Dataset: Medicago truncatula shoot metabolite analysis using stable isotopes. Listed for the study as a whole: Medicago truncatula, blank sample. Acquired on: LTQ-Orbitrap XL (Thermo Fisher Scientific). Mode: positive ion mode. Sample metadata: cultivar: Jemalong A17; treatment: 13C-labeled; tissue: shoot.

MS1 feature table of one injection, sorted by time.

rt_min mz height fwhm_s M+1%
27.30 567.213 4.4e5 11 -
27.30 555.172 4.2e5 11 -
27.30 568.216 3.7e5 11 -
27.30 569.219 2.8e5 11 -
27.30 554.169 2.5e5 11 -
27.30 570.223 2.4e5 11 -
27.30 571.226 2.1e5 11 -
27.30 592.216 2.1e5 8 -
27.30 594.223 2.1e5 11 -
27.30 595.226 1.8e5 11 -
27.30 572.229 1.4e5 11 -
27.30 596.230 1.4e5 8 -
27.30 591.213 1.2e5 8 -
27.33 501.322 4.5e5 9 32
27.33 663.375 3.3e5 9 41
27.33 680.402 1.6e5 7 -
27.37 586.312 2.1e5 9 61
27.37 584.305 2.1e5 15 -
27.37 585.308 1.9e5 13 -
27.37 583.301 1.9e5 15 -
27.37 582.298 1.5e5 15 -
27.37 581.295 1.2e5 11 -
27.41 679.370 6.1e5 12 37
27.41 457.332 5.8e5 12 33
27.41 207.159 4.6e5 12 12
27.41 1136.550 4.2e5 10 61
27.41 491.271 4.1e5 15 -
27.41 492.275 3.5e5 12 13
27.41 1237.587 2.9e5 12 -
27.41 579.239 2.5e5 10 49
27.41 224.186 2.2e5 12 -
27.41 811.413 2.1e5 12 -
27.41 661.359 1.7e5 12 -
27.41 229.141 1.4e5 14 -
27.41 987.481 1.3e5 10 56
27.41 1107.524 1.2e5 12 -
27.41 649.396 1.2e5 12 -
27.45 825.428 5.6e5 12 49
27.45 490.268 3.9e5 15 -
27.45 1243.538 3.9e5 12 65
27.45 489.264 2.7e5 15 -
27.49 506.283 1.9e5 15 -
27.49 505.279 1.8e5 12 -
27.49 488.261 1.4e5 17 -
27.49 504.276 1.3e5 12 -
27.53 1075.534 2.2e5 12 54
27.53 1224.602 1.7e5 7 69
27.65 290.197 1.4e5 19 12
27.70 507.294 5.5e5 12 -
27.70 506.291 3.9e5 12 -
27.70 509.301 3.5e5 12 -
27.70 505.288 2.4e5 10 -
27.70 512.250 1.9e5 12 -
27.70 514.257 1.2e5 12 -
27.74 508.298 5.3e5 12 -
27.74 513.253 1.9e5 12 -
27.74 511.246 1.5e5 12 -
27.74 113.096 1.5e5 12 -
27.74 960.518 1.2e5 10 39
27.74 504.284 1.2e5 10 -
27.78 974.497 3.0e5 9 47
27.78 665.391 2.0e5 12 38
27.81 1103.529 2.8e5 9 57
27.81 764.424 2.3e5 9 56
27.81 763.420 2.3e5 9 -
27.81 762.417 2.2e5 9 -
27.81 1120.555 1.7e5 12 66
27.81 1235.571 1.6e5 12 -
27.81 761.413 1.6e5 9 -
27.81 571.241 1.4e5 9 68
27.85 615.354 1.8e5 17 34
27.89 1133.660 3.9e5 10 106
27.89 1132.657 3.4e5 10 -
27.89 661.359 3.1e5 17 33
27.89 811.412 3.1e5 17 48
27.89 1131.654 2.7e5 10 -
27.89 1148.680 2.6e5 14 114
27.89 997.605 2.3e5 10 88
27.89 1134.571 2.2e5 12 56
27.89 649.395 2.2e5 14 37
27.89 996.601 2.2e5 10 -
27.89 1130.650 2.2e5 10 -
27.89 1147.677 1.8e5 12 -
27.89 121.057 1.7e5 10 -
27.89 921.449 1.7e5 12 43
27.89 781.438 1.7e5 19 48
27.89 1108.487 1.7e5 12 94
27.89 529.425 1.6e5 12 -
27.89 995.598 1.6e5 10 -
27.89 1129.647 1.5e5 10 -
27.89 633.364 1.5e5 17 -
27.89 528.421 1.5e5 12 -
27.89 122.949 1.5e5 14 -
27.89 710.474 1.5e5 10 -
27.89 711.477 1.5e5 10 66
27.89 483.419 1.4e5 10 -
27.89 481.412 1.4e5 10 -
27.89 994.595 1.4e5 10 -
27.89 527.418 1.4e5 12 -
27.89 709.471 1.4e5 10 -
